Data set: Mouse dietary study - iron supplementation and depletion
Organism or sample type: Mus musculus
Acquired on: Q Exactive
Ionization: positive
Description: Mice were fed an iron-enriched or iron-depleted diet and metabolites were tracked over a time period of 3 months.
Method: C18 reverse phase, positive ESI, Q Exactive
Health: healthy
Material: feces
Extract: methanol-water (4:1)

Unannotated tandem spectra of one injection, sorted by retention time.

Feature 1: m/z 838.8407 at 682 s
strong (>30%): 226.9516 158.9642 90.9773
medium (5-30%): 430.9142 362.9268 294.9389
weak (<5%): 498.9007

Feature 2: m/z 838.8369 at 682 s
strong (>30%): 226.9516 158.9642
medium (5-30%): 430.9137 362.9264 294.9386 90.9772

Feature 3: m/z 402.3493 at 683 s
strong (>30%): 402.3494 177.0911 137.0598
medium (5-30%): 163.0753 150.0676 138.0677 136.0520
weak (<5%): 192.1141 191.1068 149.0600 121.0649 83.0862

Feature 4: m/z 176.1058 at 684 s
strong (>30%): 176.1057 135.0792 134.0714
medium (5-30%): 94.0531 82.0532
weak (<5%): 153.0897 108.0686 95.0609 93.0452

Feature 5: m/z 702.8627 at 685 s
strong (>30%): 226.9516 158.9642 90.9772
medium (5-30%): 362.9264 294.9385
weak (<5%): 430.9135

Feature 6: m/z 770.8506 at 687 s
strong (>30%): 226.9516 158.9642 90.9772
medium (5-30%): 430.9139 362.9268 294.9391

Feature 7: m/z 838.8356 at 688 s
strong (>30%): 226.9517 158.9642
medium (5-30%): 430.9145 362.9266 294.9393 90.9772

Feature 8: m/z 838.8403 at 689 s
strong (>30%): 226.9516 158.9642
medium (5-30%): 430.9141 362.9265 294.9390 90.9772

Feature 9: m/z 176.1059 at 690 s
strong (>30%): 176.1058 135.0792 134.0715
medium (5-30%): 108.0687 94.0531 82.0532
weak (<5%): 153.0898 95.0609 93.0453

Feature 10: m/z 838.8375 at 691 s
strong (>30%): 226.9516 158.9642
medium (5-30%): 430.9139 362.9268 294.9378 90.9772

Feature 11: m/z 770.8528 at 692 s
strong (>30%): 226.9516 158.9642 90.9772
medium (5-30%): 430.9135 362.9265 294.9387

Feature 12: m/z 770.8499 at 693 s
strong (>30%): 226.9516 158.9642 90.9772
medium (5-30%): 430.9142 362.9267 294.9387

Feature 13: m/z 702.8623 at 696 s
strong (>30%): 226.9515 158.9642 90.9772
medium (5-30%): 362.9264 294.9388
weak (<5%): 430.9140

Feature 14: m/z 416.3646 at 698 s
strong (>30%): 416.3648 191.1067 151.0754
medium (5-30%): 177.0910 152.0832 150.0676
weak (<5%): 205.1225 164.0833

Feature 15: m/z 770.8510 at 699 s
strong (>30%): 226.9516 158.9642 90.9772
medium (5-30%): 430.9142 362.9266 294.9388

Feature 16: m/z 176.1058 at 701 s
strong (>30%): 176.1057 135.0792 134.0715
medium (5-30%): 94.0531 82.0532
weak (<5%): 153.0897 108.0686 95.0609 93.0453

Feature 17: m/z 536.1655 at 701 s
strong (>30%): 299.0618
medium (5-30%): 415.0367 359.0284 344.9765 283.0305 281.0509 239.0949 167.0555 149.0450 91.0579
weak (<5%): 503.1074 225.0430 223.0637

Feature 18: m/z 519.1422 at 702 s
strong (>30%): 299.0618 167.0556
medium (5-30%): 415.0348 359.0290 344.9770 283.0315 281.0507 239.0952 149.0453 91.0581
weak (<5%): 225.0430 223.0643

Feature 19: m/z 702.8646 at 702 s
strong (>30%): 226.9516 158.9642 90.9772
medium (5-30%): 430.9134 362.9267 294.9392

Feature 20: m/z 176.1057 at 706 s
strong (>30%): 176.1057 135.0792 134.0714
medium (5-30%): 94.0530 82.0531
weak (<5%): 153.0896 108.0686 95.0609 93.0452

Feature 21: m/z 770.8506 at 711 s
strong (>30%): 226.9516 158.9642 90.9772
medium (5-30%): 430.9148 362.9266 294.9386

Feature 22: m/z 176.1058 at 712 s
strong (>30%): 176.1057 135.0792 134.0715
medium (5-30%): 94.0531 82.0532
weak (<5%): 153.0897 108.0686 95.0609 93.0453

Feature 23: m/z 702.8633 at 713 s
strong (>30%): 226.9515 158.9641 90.9772
medium (5-30%): 362.9263 294.9386
weak (<5%): 430.9139

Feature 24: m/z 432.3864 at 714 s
strong (>30%): 432.3870 166.0947 165.0906
medium (5-30%): 206.1256 167.0966 164.0833 90.9772
weak (<5%): 227.9550 226.9515 207.1284 205.1223 158.9641 137.0933 136.0885

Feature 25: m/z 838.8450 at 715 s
strong (>30%): 226.9515 158.9641 90.9772
medium (5-30%): 430.9141 362.9263 294.9391

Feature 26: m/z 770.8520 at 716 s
strong (>30%): 226.9516 158.9642 90.9772
medium (5-30%): 430.9143 362.9263 294.9389

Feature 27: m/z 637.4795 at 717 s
strong (>30%): 637.4791
medium (5-30%): 540.4119 226.9520 90.9774
weak (<5%): 161.0179 122.9484 93.0589 93.0532 92.8727

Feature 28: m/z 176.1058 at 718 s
strong (>30%): 176.1057 135.0792 134.0715
medium (5-30%): 94.0531 82.0532
weak (<5%): 153.0897 130.0865 108.0686 95.0609 93.0453

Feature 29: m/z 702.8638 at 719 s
strong (>30%): 226.9515 158.9641 90.9772
medium (5-30%): 362.9264 294.9390
weak (<5%): 430.9137

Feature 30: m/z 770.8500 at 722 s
strong (>30%): 226.9515 158.9641 90.9772
medium (5-30%): 430.9138 362.9264 294.9393

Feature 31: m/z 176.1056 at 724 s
strong (>30%): 176.1057 135.0792 134.0715
medium (5-30%): 94.0531 82.0532
weak (<5%): 153.0898 108.0686 95.0609 93.0453

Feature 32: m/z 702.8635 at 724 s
strong (>30%): 226.9516 158.9642 90.9772
medium (5-30%): 430.9140 362.9265 294.9385

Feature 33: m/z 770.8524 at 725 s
strong (>30%): 226.9516 158.9642 90.9772
medium (5-30%): 430.9138 362.9262 294.9387

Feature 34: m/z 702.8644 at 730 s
strong (>30%): 226.9515 158.9641 90.9772
medium (5-30%): 362.9264 294.9390
weak (<5%): 430.9137

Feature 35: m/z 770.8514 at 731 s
strong (>30%): 226.9515 158.9642 90.9772
medium (5-30%): 430.9138 362.9265 262.2528
weak (<5%): 294.9391

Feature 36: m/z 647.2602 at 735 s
strong (>30%): 232.9080 164.9206
medium (5-30%): 142.9386

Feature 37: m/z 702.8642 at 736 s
strong (>30%): 226.9515 158.9642 90.9772
medium (5-30%): 430.9142 362.9265 294.9390

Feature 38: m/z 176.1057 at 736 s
strong (>30%): 176.1057 135.0792 134.0715
medium (5-30%): 94.0531 82.0532
weak (<5%): 153.0897 108.0686 95.0609 93.0452

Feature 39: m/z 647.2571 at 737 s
strong (>30%): 232.9080 164.9206
medium (5-30%): 142.9387

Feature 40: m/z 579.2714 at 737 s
strong (>30%): 164.9206
medium (5-30%): 142.9387

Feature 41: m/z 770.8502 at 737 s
strong (>30%): 226.9515 158.9642 90.9772
medium (5-30%): 430.9139 362.9263 294.9389

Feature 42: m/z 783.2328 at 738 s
strong (>30%): 232.9081 164.9206
medium (5-30%): 300.8955 158.9643 142.9387 90.9773
weak (<5%): 226.9516

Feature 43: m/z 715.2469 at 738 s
strong (>30%): 232.9080 164.9206
medium (5-30%): 300.8957 142.9386

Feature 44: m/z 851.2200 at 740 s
strong (>30%): 300.8956 232.9079 164.9206
medium (5-30%): 647.2546 368.8820 226.9516 158.9642 142.9388 90.9772
weak (<5%): 436.8687

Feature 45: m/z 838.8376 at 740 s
strong (>30%): 226.9515 158.9641
medium (5-30%): 430.9138 362.9263 294.9391 90.9772

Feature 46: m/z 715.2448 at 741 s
strong (>30%): 232.9080 164.9206
medium (5-30%): 300.8957 142.9386

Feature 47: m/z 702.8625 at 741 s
strong (>30%): 226.9515 158.9641 90.9772
medium (5-30%): 362.9264 294.9393
weak (<5%): 430.9147

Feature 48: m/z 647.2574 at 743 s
strong (>30%): 232.9080 164.9206
medium (5-30%): 142.9387

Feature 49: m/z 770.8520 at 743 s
strong (>30%): 226.9516 158.9642 90.9772
medium (5-30%): 430.9144 362.9265 294.9384

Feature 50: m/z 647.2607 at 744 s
strong (>30%): 232.9081 164.9206
medium (5-30%): 142.9387

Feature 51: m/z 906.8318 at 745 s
strong (>30%): 226.9515 158.9642
medium (5-30%): 430.9139 362.9264 294.9395 90.9772
weak (<5%): 498.9014

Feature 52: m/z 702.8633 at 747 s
strong (>30%): 226.9515 158.9641 90.9772
medium (5-30%): 430.9139 362.9263 294.9390

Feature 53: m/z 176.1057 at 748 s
strong (>30%): 176.1057 135.0792 134.0715
medium (5-30%): 94.0531 82.0532
weak (<5%): 153.0897 130.0865 108.0686 95.0609 93.0452

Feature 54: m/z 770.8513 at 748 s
strong (>30%): 226.9516 158.9642 90.9772
medium (5-30%): 430.9141 362.9264 294.9393

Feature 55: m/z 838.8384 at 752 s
strong (>30%): 226.9516 158.9642
medium (5-30%): 430.9141 362.9265 294.9391 90.9772

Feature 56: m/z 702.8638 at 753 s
strong (>30%): 226.9516 158.9642 90.9772
medium (5-30%): 362.9264 294.9390
weak (<5%): 430.9144

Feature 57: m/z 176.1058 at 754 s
strong (>30%): 176.1058 135.0792 134.0715
medium (5-30%): 94.0531 82.0532
weak (<5%): 153.0898 130.0865 108.0686 95.0609 93.0453

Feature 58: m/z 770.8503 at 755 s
strong (>30%): 226.9515 158.9641 90.9772
medium (5-30%): 430.9138 362.9263 294.9386

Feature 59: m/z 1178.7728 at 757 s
strong (>30%): 226.9515 158.9641
medium (5-30%): 498.9036 430.9144 362.9266 90.9772
weak (<5%): 566.8936 294.9383

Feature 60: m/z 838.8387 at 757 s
strong (>30%): 226.9516 158.9642
medium (5-30%): 430.9140 362.9263 294.9385 90.9772
